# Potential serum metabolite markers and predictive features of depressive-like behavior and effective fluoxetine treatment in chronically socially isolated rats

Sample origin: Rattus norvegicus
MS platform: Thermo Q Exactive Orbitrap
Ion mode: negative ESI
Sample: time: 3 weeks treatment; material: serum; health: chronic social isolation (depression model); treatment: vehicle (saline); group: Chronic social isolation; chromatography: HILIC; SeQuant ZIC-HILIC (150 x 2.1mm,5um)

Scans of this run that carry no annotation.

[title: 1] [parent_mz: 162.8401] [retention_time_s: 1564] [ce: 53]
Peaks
  picco 50.388 int. 6
  picco 56.313 int. 5
  picco 91.976 int. 6
  picco 94.840 int. 6
  picco 160.464 int. 6
  picco 162.840 int. 100

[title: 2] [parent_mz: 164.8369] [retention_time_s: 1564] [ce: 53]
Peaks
  picco 112.879 int. 16
  picco 121.045 int. 15
  picco 138.064 int. 19
  picco 164.837 int. 100

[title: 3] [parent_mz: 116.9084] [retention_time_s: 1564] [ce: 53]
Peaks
  picco 51.971 int. 23
  picco 54.554 int. 24
  picco 59.884 int. 24
  picco 82.551 int. 28
  picco 97.226 int. 27
  picco 99.927 int. 100
  picco 104.720 int. 24

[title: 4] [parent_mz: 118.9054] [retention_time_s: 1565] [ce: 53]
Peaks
  picco 59.014 int. 88
  picco 65.772 int. 92
  picco 66.220 int. 77
  picco 66.416 int. 89
  picco 106.384 int. 100

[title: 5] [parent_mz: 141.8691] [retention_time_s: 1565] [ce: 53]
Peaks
  picco 58.316 int. 67
  picco 64.898 int. 72
  picco 66.240 int. 79
  picco 66.844 int. 62
  picco 99.434 int. 87
  picco 103.928 int. 82
  picco 126.997 int. 100

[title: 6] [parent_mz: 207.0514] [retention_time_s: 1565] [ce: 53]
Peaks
  picco 56.214 int. 73
  picco 59.055 int. 62
  picco 60.165 int. 76
  picco 100.354 int. 100
  picco 126.698 int. 79

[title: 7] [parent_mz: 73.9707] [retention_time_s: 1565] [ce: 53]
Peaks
  picco 61.052 int. 100
  picco 67.321 int. 94

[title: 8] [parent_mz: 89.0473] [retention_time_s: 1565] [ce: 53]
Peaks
  picco 71.014 int. 100
  picco 87.009 int. 63

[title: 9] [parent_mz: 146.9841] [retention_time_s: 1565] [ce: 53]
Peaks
  picco 57.029 int. 2
  picco 61.988 int. 100
  picco 64.072 int. 2
  picco 89.025 int. 5
  picco 118.001 int. 3
  picco 123.088 int. 3
  picco 132.113 int. 3

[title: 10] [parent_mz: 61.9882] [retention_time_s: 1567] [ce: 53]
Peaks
  picco 61.988 int. 100

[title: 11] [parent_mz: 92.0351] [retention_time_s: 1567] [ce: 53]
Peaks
  picco 51.896 int. 10
  picco 64.885 int. 11
  picco 73.970 int. 15
  picco 92.035 int. 100

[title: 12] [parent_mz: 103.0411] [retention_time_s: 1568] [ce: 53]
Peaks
  picco 59.014 int. 100
  picco 73.030 int. 57
  picco 97.020 int. 30
  picco 103.041 int. 90

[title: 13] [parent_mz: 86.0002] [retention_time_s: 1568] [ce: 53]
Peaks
  picco 53.930 int. 34
  picco 56.781 int. 45
  picco 57.541 int. 35
  picco 62.279 int. 43
  picco 86.000 int. 100

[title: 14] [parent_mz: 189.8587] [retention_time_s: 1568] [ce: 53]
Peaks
  picco 61.988 int. 100
  picco 69.015 int. 18
  picco 143.866 int. 57
  picco 161.877 int. 32
  picco 178.958 int. 21

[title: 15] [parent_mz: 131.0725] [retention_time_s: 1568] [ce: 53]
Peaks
  picco 51.795 int. 49
  picco 63.871 int. 53
  picco 72.424 int. 65
  picco 85.067 int. 100
  picco 112.236 int. 54

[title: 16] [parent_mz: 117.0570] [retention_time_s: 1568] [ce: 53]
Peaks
  picco 73.030 int. 41
  picco 84.093 int. 33
  picco 90.097 int. 32
  picco 99.927 int. 100

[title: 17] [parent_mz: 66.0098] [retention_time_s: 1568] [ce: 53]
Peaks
  picco 52.448 int. 6
  picco 54.111 int. 5
  picco 56.157 int. 6
  picco 60.279 int. 6
  picco 66.010 int. 100

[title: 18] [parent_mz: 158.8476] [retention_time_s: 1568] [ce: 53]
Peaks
  picco 55.424 int. 89
  picco 55.832 int. 82
  picco 57.165 int. 92
  picco 59.216 int. 84
  picco 69.769 int. 82
  picco 71.409 int. 78
  picco 73.696 int. 100
  picco 92.428 int. 98
  picco 98.753 int. 96
  picco 133.897 int. 99

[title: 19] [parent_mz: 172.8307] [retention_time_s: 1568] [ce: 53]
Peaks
  picco 58.480 int. 73
  picco 67.351 int. 79
  picco 70.875 int. 83
  picco 73.002 int. 100
  picco 81.659 int. 88
  picco 110.549 int. 81

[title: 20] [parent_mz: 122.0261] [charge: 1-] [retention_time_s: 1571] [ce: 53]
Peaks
  picco 54.326 int. 47
  picco 56.249 int. 51
  picco 61.988 int. 100
  picco 67.419 int. 60
  picco 75.951 int. 53
  picco 86.633 int. 54
  picco 94.031 int. 58

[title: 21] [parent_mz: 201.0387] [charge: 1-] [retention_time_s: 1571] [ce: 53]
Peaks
  picco 50.124 int. 28
  picco 63.705 int. 27
  picco 78.299 int. 36
  picco 85.703 int. 31
  picco 89.025 int. 100
  picco 112.901 int. 30
  picco 133.656 int. 32
  picco 156.394 int. 39
  picco 169.308 int. 37

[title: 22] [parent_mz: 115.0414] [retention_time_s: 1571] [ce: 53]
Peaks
  picco 67.043 int. 99
  picco 81.067 int. 83
  picco 92.966 int. 99
  picco 97.881 int. 100

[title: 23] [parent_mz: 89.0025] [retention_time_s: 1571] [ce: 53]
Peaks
  picco 71.014 int. 100
  picco 87.009 int. 78

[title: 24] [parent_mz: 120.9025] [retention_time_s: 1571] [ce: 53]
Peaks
  picco 67.087 int. 100
  picco 82.119 int. 79
  picco 84.168 int. 79
  picco 110.951 int. 95

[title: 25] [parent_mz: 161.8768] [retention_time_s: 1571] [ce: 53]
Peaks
  picco 54.692 int. 73
  picco 62.012 int. 67
  picco 66.577 int. 100
  picco 87.929 int. 94
  picco 101.548 int. 80
  picco 119.235 int. 92
  picco 140.652 int. 81
  picco 142.358 int. 81
  picco 144.160 int. 76

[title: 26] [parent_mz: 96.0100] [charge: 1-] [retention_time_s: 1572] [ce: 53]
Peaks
  picco 50.003 int. 45
  picco 51.073 int. 32
  picco 68.014 int. 100

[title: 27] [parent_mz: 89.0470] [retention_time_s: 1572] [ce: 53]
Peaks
  picco 71.014 int. 100
  picco 87.009 int. 69

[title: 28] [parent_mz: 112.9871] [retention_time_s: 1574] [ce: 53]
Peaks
  picco 51.260 int. 12
  picco 52.083 int. 14
  picco 54.193 int. 12
  picco 63.303 int. 13
  picco 68.996 int. 100
  picco 70.874 int. 16
  picco 73.556 int. 14
  picco 98.714 int. 16

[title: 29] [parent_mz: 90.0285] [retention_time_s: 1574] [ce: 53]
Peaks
  picco 51.424 int. 6
  picco 54.499 int. 5
  picco 90.029 int. 100

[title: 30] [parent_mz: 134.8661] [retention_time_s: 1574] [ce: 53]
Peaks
  picco 61.410 int. 14
  picco 64.609 int. 15
  picco 68.373 int. 17
  picco 134.867 int. 100
